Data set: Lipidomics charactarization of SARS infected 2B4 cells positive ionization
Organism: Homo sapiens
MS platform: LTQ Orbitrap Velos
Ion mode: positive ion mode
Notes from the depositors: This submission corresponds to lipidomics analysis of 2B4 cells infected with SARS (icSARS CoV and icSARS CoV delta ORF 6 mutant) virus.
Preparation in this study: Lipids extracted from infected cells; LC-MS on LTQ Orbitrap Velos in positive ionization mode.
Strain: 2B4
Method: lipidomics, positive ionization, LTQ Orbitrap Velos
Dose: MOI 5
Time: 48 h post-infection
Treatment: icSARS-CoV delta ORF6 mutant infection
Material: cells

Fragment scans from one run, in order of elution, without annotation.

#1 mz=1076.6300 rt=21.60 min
Mass  intensity
265.2038  42
549.3311  123
550.4362  192
551.4448  143
601.4542  58
833.6933  89
834.5244  494
835.5483  999
913.7038  45
1041.7570  81
1058.8314  111
1059.7770  105

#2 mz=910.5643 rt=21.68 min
Mass  intensity
283.0789  147
628.6462  113
649.6296  160
650.5991  999
707.4268  64
725.4823  410
763.5070  222
781.4350  687
819.5159  299
837.5034  416
875.6428  196
892.5757  131
893.4437  125

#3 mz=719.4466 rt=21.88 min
Mass  intensity
478.1718  50
488.2522  189
516.2426  116
534.2067  155
544.3292  999
590.1824  43
600.3849  175
656.4645  88

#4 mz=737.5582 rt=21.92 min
Mass  intensity
184.0532  69
227.1454  102
263.1404  189
350.4114  74
507.4310  52
552.6620  141
601.3513  63
608.2430  57
639.5687  327
667.3183  70
677.4929  87
681.3818  82
701.4747  143
702.4584  69
707.5924  131
719.4770  535
720.5134  373
737.5488  999

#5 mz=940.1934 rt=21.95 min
Mass  intensity
339.9424  91
566.1568  999
584.1630  153
923.0862  105

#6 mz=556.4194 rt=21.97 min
Mass  intensity
241.0793  41
270.2526  262
297.1377  999
374.1715  91
538.2870  53
539.4125  106

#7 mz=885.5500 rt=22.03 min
Mass  intensity
171.9610  41
184.0729  999
202.9623  49
204.0253  41
219.2671  52
237.2839  47
283.0183  496
285.2187  116
294.8704  49
321.0647  52
341.2455  208
341.3032  206
603.5356  87
625.5255  105
671.9320  51
807.2783  49
810.3774  58

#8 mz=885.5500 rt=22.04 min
Mass  intensity
283.0774  42
341.2694  154
625.5175  999
867.6674  103

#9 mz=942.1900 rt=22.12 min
Mass  intensity
340.0433  94
341.9552  44
566.1745  596
567.1777  246
568.1854  999
584.2399  99
585.4307  62
586.2081  136
681.5876  44
925.1813  228

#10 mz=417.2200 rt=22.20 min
Mass  intensity
129.0272  205
297.1112  75
311.1326  77
323.1307  45
347.1242  73
361.1482  999
375.1550  54
389.1921  844
399.2397  252
408.3895  53

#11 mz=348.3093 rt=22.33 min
Mass  intensity
133.0860  277
149.8073  178
151.0958  282
152.0995  286
212.1647  199
235.0451  216
241.0991  224
256.2601  282
267.2211  206
276.2780  201
331.2639  485
348.3134  999

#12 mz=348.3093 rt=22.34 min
Mass  intensity
133.0333  282
133.9998  141
151.0487  999
152.0210  411
184.0010  86
222.1595  85
260.2091  96
277.2466  122
278.2375  241
285.2891  102
286.2363  291
291.1740  166
292.1522  277
302.0883  61
312.2135  104
313.2681  121
330.2083  643
331.2211  459

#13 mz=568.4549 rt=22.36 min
Mass  intensity
195.0699  197
281.1089  409
309.1567  55
342.1867  61
358.1901  999
386.2025  55
524.4565  53
550.4365  253
551.4337  211

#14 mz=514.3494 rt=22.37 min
Mass  intensity
133.0857  61
145.0493  72
227.1273  45
270.2058  159
270.2785  999
271.2818  185
288.2890  230
361.2693  64
399.3223  218
400.3241  80
443.3482  239
444.3507  85

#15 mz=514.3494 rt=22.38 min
Mass  intensity
270.2380  210
288.2855  65
385.2897  54
441.2591  999
443.3903  61
458.3494  53
495.4789  66
496.4819  195
497.3389  399
505.4852  275

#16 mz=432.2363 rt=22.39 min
Mass  intensity
171.1378  999
172.1411  762
173.1434  74
233.1503  85
245.1507  87
279.1924  88
303.2288  98
315.2286  237
316.2323  91
329.2431  43
349.2699  69
361.2679  118
385.3074  170
386.3083  49
414.0804  49

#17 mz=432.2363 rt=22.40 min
Mass  intensity
171.1156  999
172.0945  747
273.1801  126
315.2569  109
317.3126  80
320.9432  253
322.9921  167
329.2428  135
330.2379  77
344.0918  83
349.2180  123
361.2627  216
376.2354  177
385.2957  221
386.3393  82
413.3185  196
414.2709  554
415.2419  957

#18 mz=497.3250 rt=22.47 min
Mass  intensity
367.2726  52
381.1709  107
441.2186  999
442.1886  102
451.2916  135
453.3893  52
459.3021  55
461.1342  108
478.3562  67
479.3313  567
480.3241  176

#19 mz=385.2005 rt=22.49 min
Mass  intensity
91.0543  133
93.0699  161
95.0854  97
105.0697  103
107.0853  89
117.0699  78
119.0854  122
131.0853  129
133.1012  85
145.1010  76
191.1430  92
221.1169  78
233.1505  245
315.2280  87
325.1796  999
329.1371  463
367.1905  157
385.2032  726

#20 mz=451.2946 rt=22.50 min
Mass  intensity
315.2288  91
345.2397  57
351.2054  183
381.2162  120
415.3173  999
451.2917  687

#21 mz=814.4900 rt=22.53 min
Mass  intensity
549.3040  241
628.5834  60
629.5627  999
796.5955  87
797.5466  408

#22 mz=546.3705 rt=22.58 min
Mass  intensity
177.0379  65
249.0796  139
510.4946  53
511.3834  79
528.4599  336
529.4124  999

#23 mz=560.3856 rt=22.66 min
Mass  intensity
243.1322  76
343.1523  219
397.3704  80
417.2279  138
419.3515  114
445.3553  86
446.3311  44
459.3345  41
469.3115  49
489.4186  73
490.4430  102
504.2859  106
514.4436  70
524.3713  75
525.3617  142
542.3777  475
543.3909  999
551.2943  43

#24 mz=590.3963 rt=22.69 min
Mass  intensity
132.0464  278
177.0559  173
380.3360  51
381.3235  44
447.1964  52
555.3524  48
572.3771  137
573.4077  999

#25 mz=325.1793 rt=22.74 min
Mass  intensity
99.9583  39
119.0562  37
168.0998  46
189.1737  44
228.8047  44
238.1332  37
325.1797  999

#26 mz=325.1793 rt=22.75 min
Mass  intensity
75.0485  100
135.0477  120
149.1311  43
199.1116  40
213.0153  52
233.1410  51
251.1981  89
255.1669  48
265.1694  48
268.1442  236
269.1194  402
279.2329  43
281.2683  46
282.2370  52
289.1496  76
297.2498  109
307.2324  999
308.2460  59

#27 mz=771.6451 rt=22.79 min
Mass  intensity
184.0441  83
459.2905  53
599.4153  53
630.6408  92
666.5765  50
673.5637  83
711.5815  45
736.4739  49
753.5615  294
754.5864  999
762.6725  53

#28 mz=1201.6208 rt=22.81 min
Mass  intensity
133.0642  33
135.0799  150
163.0738  72
173.0963  60
209.1168  130
221.1167  91
221.1512  31
233.1506  325
235.1657  37
247.1641  48
315.0143  23
325.1807  57
424.1875  23
617.7072  24
870.5704  22
881.5991  26
999.3987  23
1201.6212  999

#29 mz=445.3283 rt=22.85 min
Mass  intensity
345.2362  999
389.2394  149
415.3026  114
427.3284  194
429.1093  77

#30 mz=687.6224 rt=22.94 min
Mass  intensity
184.1282  109
272.3214  155
273.3068  118
302.2784  618
402.9122  166
428.3767  174
432.0676  156
546.3578  112
556.5211  276
589.5168  200
628.2122  245
629.1561  116
631.4663  408
651.5718  160
652.5177  189
657.5729  226
669.4451  991
670.3452  999

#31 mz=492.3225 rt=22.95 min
Mass  intensity
126.0217  220
133.0652  50
149.0951  63
158.0956  57
177.0899  51
210.1858  198
270.2783  125
301.9052  44
304.1536  999
308.2963  55
323.1062  67
324.1083  78
362.1598  54
380.1677  172
418.2162  83
436.2383  165
454.2948  639

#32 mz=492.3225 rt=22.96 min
Mass  intensity
286.0956  56
435.1527  62
436.2493  351
454.2980  142
473.4859  44
474.4099  234
475.3297  999
483.4779  127

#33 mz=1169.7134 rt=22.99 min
Mass  intensity
302.3095  53
518.6650  105
536.5474  253
698.6443  426
716.6672  51
856.7715  59
860.5948  153
878.6885  52
1082.8300  88
1133.8218  58
1151.7638  999
1152.9337  86
1169.7177  213

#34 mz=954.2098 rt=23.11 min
Mass  intensity
339.9839  87
580.1695  999
598.1713  165
937.1730  105

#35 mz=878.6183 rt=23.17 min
Mass  intensity
282.9669  102
536.5138  191
597.5059  44
618.5967  63
619.5147  387
693.6265  53
791.5219  59
818.7493  55
843.7064  48
860.6413  999
861.6938  181

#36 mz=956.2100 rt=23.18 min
Mass  intensity
339.9661  103
342.0199  52
580.1862  699
581.2092  299
582.1746  999
598.1711  82
600.2450  145
939.1117  195

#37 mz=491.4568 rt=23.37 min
Mass  intensity
210.1686  999
227.1980  375
435.2499  85
473.3867  48
474.4422  584

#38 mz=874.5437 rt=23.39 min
Mass  intensity
311.3035  80
575.5266  157
577.5083  107
601.6025  67
675.7391  89
689.6066  721
733.6101  92
763.3856  242
773.6102  114
787.5764  80
814.6114  83
818.4974  166
838.6098  151
839.5954  183
856.6097  999
857.6729  580
865.6373  122
874.5347  525

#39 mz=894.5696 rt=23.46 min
Mass  intensity
543.2921  65
597.2260  90
653.2728  449
691.3615  132
709.3439  999
747.4442  271
765.3652  760
803.5167  89
821.3368  71
859.5963  72

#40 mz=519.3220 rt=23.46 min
Mass  intensity
291.1143  105
329.1661  48
347.1768  256
351.1350  153
385.2287  51
389.1874  44
407.1975  999
441.2910  43
463.2601  279

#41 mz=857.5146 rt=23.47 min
Mass  intensity
184.0729  999
185.0770  73
199.1468  57
199.1687  433
200.1731  62
219.1003  149
219.1734  122
227.2000  415
228.2027  68
259.1687  222
267.2102  160
283.0186  190
285.2203  225
313.2729  528
341.2463  370
359.2588  47
597.4850  165
857.5174  203

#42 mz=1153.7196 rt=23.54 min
Mass  intensity
289.2308  96
520.6291  324
573.3638  91
682.8194  129
683.7578  93
786.7007  93
844.7573  188
845.8049  101
846.6569  186
859.0438  100
888.2355  206
936.6784  98
1038.3391  112
1098.3243  93
1108.7811  122
1118.6854  174
1135.7483  999
1136.9557  153

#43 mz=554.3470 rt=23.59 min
Mass  intensity
211.0200  43
270.2211  112
295.1402  433
304.2470  98
344.1734  117
372.1750  55
413.2784  141
498.3088  59
536.5151  175
537.3486  999

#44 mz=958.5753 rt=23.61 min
Mass  intensity
414.3331  137
577.4496  79
623.6770  77
659.8760  71
698.6577  174
873.6246  149
896.6249  92
898.4142  115
902.5021  141
922.6619  103
923.5970  226
938.0092  81
940.5461  999
941.5664  978
950.3099  118
951.1305  75
954.4867  183
958.5668  875

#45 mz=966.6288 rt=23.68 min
Mass  intensity
819.5247  279
837.5403  999
875.5750  455
893.5621  797
931.6359  235
949.6217  94

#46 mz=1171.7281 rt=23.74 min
Mass  intensity
538.6795  75
556.5247  375
718.6024  172
880.7513  79
1153.8306  999
1154.9106  321

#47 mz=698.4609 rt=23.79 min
Mass  intensity
284.2193  46
311.3022  53
506.6077  59
518.5379  974
520.5432  103
536.5250  387
569.3271  78
600.5367  102
607.3774  160
625.3630  999
638.5432  52
663.4417  118
680.5264  227
681.4376  703
689.7804  43

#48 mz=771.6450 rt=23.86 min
Mass  intensity
184.0883  296
228.2147  168
244.2123  197
313.3113  112
333.3051  115
339.3541  110
431.3180  213
432.3006  275
433.2946  362
459.4056  283
460.3156  284
461.3126  200
577.6045  112
599.5419  206
630.6120  142
673.6971  117
753.5231  999
754.6004  524

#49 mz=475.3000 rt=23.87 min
Mass  intensity
155.0113  43
175.0748  78
251.0464  568
264.0482  53
270.2792  49
305.0922  79
306.0965  169
307.1089  969
320.3307  97
321.3343  64
362.1590  250
363.1696  999
415.3178  58
418.2217  51
419.2315  620
439.3172  56

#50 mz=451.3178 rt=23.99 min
Mass  intensity
233.0821  96
299.0859  70
339.1830  67
351.1906  613
368.1944  65
369.1861  213
377.3387  81
381.1996  530
394.2740  94
395.2416  437
413.2830  150
414.3437  66
415.3117  999
421.2918  97
423.2698  97
432.4005  102
433.3095  644
434.3060  125

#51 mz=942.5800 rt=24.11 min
Mass  intensity
548.5268  47
568.1922  55
574.2912  62
621.2819  59
682.8088  69
799.1647  65
800.5466  46
801.8790  57
841.6317  90
882.6946  127
886.5421  88
898.7468  65
906.6271  125
907.7166  171
912.5434  78
924.5187  999
925.6001  422
926.4828  74

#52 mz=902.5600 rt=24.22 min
Mass  intensity
243.1627  67
297.2601  88
357.1219  91
571.3110  75
603.5889  112
626.5684  64
641.5286  84
642.7264  139
646.5854  80
685.5361  121
717.5160  64
846.4800  173
848.7383  105
856.5433  60
859.5812  88
866.7018  189
884.5928  999
885.5626  737

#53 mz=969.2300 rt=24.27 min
Mass  intensity
339.9951  78
594.2198  390
595.2192  999
612.1979  70
613.2040  159
952.1736  127

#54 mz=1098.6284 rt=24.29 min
Mass  intensity
289.1334  110
493.2403  41
549.3068  314
573.3919  87
609.4581  42
741.4252  51
793.4950  75
833.5023  999
857.4891  340
909.4940  86
965.5030  40
983.6382  93
1081.4387  142

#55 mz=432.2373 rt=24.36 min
Mass  intensity
311.2895  264
375.2612  61
376.2952  74
386.2912  40
413.4114  55
414.3017  150
415.2482  999

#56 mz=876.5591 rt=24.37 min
Mass  intensity
401.2390  104
534.8214  73
577.6706  136
599.5013  100
603.6491  76
615.5997  139
616.5317  487
617.2407  64
691.5567  169
713.4370  84
750.6595  69
778.6458  76
789.5170  86
840.7676  310
841.7069  113
842.6581  99
858.6418  999
859.6109  987

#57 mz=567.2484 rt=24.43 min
Mass  intensity
211.1323  196
321.9778  199
550.1688  999

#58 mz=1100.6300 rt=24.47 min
Mass  intensity
289.1721  121
302.2731  66
549.4701  157
550.4384  241
551.3921  136
574.3737  114
794.2756  75
795.4810  77
833.5679  120
834.5301  583
835.5031  999
858.5391  188
859.5104  444
911.5831  101
967.5750  64
985.5901  198
1082.7216  109
1083.7191  137

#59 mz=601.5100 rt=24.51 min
Mass  intensity
269.2283  57
270.2155  81
313.2931  613
314.2839  999
315.2969  524

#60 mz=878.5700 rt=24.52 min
Mass  intensity
183.9967  143
286.9118  114
510.4915  291
577.6194  114
579.5770  165
594.4268  210
599.5391  106
621.5152  99
640.4291  104
693.4532  202
712.4709  223
748.8848  117
749.5425  125
834.6487  104
842.6613  118
860.6096  999
861.5869  320
862.7642  99
